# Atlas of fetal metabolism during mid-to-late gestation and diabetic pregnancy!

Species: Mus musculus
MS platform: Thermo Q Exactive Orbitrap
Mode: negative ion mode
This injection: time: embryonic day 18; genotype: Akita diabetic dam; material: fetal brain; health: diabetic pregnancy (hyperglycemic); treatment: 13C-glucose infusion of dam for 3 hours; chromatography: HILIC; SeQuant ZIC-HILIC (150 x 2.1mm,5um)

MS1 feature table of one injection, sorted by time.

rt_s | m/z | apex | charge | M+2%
594 | 108.0366 | 4.0e4 | - | -
594 | 408.0891 | 3.5e4 | - | -
594 | 727.1326 | 3.4e4 | - | -
594 | 155.0446 | 2.6e4 | - | -
594 | 316.0334 | 2.5e4 | - | -
594 | 156.0291 | 2.5e4 | - | -
594 | 615.2585 | 2.2e4 | - | -
594 | 294.0284 | 1.8e4 | - | -
594 | 220.1463 | 1.6e4 | - | -
594 | 281.2483 | 1.5e4 | - | -
598 | 423.0418 | 1.5e5 | 1 | -
598 | 302.9422 | 1.4e5 | - | -
598 | 347.0467 | 6.4e4 | - | -
598 | 325.0524 | 4.4e4 | - | -
598 | 118.9973 | 3.9e4 | - | -
598 | 149.0079 | 3.1e4 | - | -
598 | 443.0973 | 2.2e4 | - | -
598 | 381.0602 | 2.2e4 | - | -
598 | 226.9533 | 1.5e4 | - | -
598 | 157.0607 | 1.3e4 | - | -
601 | 288.0833 | 7.7e4 | - | -
601 | 201.1349 | 5.8e4 | - | -
601 | 593.1575 | 5.5e4 | - | -
601 | 263.0416 | 2.9e4 | - | -
601 | 96.9934 | 2.3e4 | - | -
601 | 330.0222 | 2.2e4 | - | -
601 | 393.0789 | 2.1e4 | - | -
601 | 144.0290 | 1.9e4 | - | -
601 | 303.0489 | 1.7e4 | - | -
604 | 271.0568 | 1.2e5 | - | -
604 | 182.9880 | 8.9e4 | - | -
604 | 168.9801 | 8.4e4 | - | -
604 | 387.0442 | 4.8e4 | - | -
604 | 338.0657 | 3.0e4 | - | -
604 | 211.9957 | 2.6e4 | - | -
604 | 195.0071 | 2.3e4 | - | -
604 | 180.9512 | 2.1e4 | - | -
604 | 91.0298 | 2.1e4 | - | -
604 | 361.0179 | 1.6e4 | - | -
604 | 198.9168 | 1.5e4 | - | -
604 | 174.0158 | 1.3e4 | - | -
607 | 744.0826 | 7.1e4 | - | -
607 | 371.5375 | 4.5e4 | - | -
607 | 184.9327 | 3.8e4 | - | -
607 | 505.0760 | 2.2e4 | - | -
607 | 182.9453 | 2.0e4 | - | -
607 | 380.0144 | 2.0e4 | - | -
607 | 182.9770 | 1.7e4 | - | -
607 | 226.9411 | 1.6e4 | - | -
607 | 254.2485 | 1.2e4 | - | -
611 | 182.9368 | 1.2e5 | - | -
611 | 356.3867 | 5.4e4 | 3 | -
611 | 318.0937 | 4.9e4 | - | -
611 | 205.0344 | 4.4e4 | - | -
611 | 569.5509 | 4.0e4 | 2 | -
611 | 618.5384 | 1.6e4 | - | -
611 | 752.1624 | 1.3e4 | - | -
614 | 353.0039 | 2.5e5 | 1 | -
614 | 306.0666 | 1.4e5 | 2 | -
614 | 667.0636 | 1.0e5 | 1 | 56
614 | 254.9813 | 8.3e4 | - | -
614 | 649.0953 | 8.2e4 | 1 | -
614 | 182.9550 | 7.4e4 | - | -
614 | 298.0233 | 6.3e4 | - | -
614 | 175.9976 | 5.5e4 | - | -
614 | 822.2320 | 4.2e4 | 1 | -
614 | 630.1175 | 4.0e4 | 2 | -
614 | 623.1249 | 3.0e4 | - | -
614 | 622.1276 | 2.9e4 | - | -
614 | 641.1073 | 2.7e4 | - | -
614 | 70.3484 | 2.7e4 | - | -
614 | 333.0279 | 2.4e4 | - | -
614 | 152.7872 | 2.3e4 | - | -
614 | 203.0427 | 2.1e4 | - | -
614 | 693.1016 | 2.0e4 | - | -
614 | 329.0275 | 1.9e4 | - | -
614 | 853.2100 | 1.8e4 | - | -
614 | 78.7925 | 1.5e4 | - | -
614 | 304.0607 | 1.3e4 | - | -
614 | 374.9859 | 1.3e4 | - | -
614 | 171.0765 | 1.2e4 | - | -
617 | 731.1012 | 1.5e5 | 1 | -
617 | 200.9854 | 1.3e5 | - | -
617 | 655.1094 | 9.3e4 | 1 | -
617 | 259.0127 | 9.1e4 | - | -
617 | 610.1120 | 6.1e4 | - | -
617 | 275.0880 | 4.8e4 | - | -
617 | 293.5338 | 4.1e4 | - | -
617 | 753.0828 | 4.0e4 | - | -
617 | 747.0694 | 2.7e4 | - | -
617 | 671.0768 | 2.7e4 | - | -
617 | 682.1100 | 2.6e4 | 1 | -
617 | 829.0755 | 2.2e4 | - | -
617 | 140.0704 | 2.2e4 | - | -
617 | 184.0604 | 2.0e4 | - | -
617 | 209.9752 | 2.0e4 | - | -
617 | 248.0230 | 2.0e4 | - | -
617 | 677.0906 | 1.6e4 | - | -
617 | 720.1077 | 1.5e4 | - | -
617 | 145.0130 | 1.5e4 | - | -
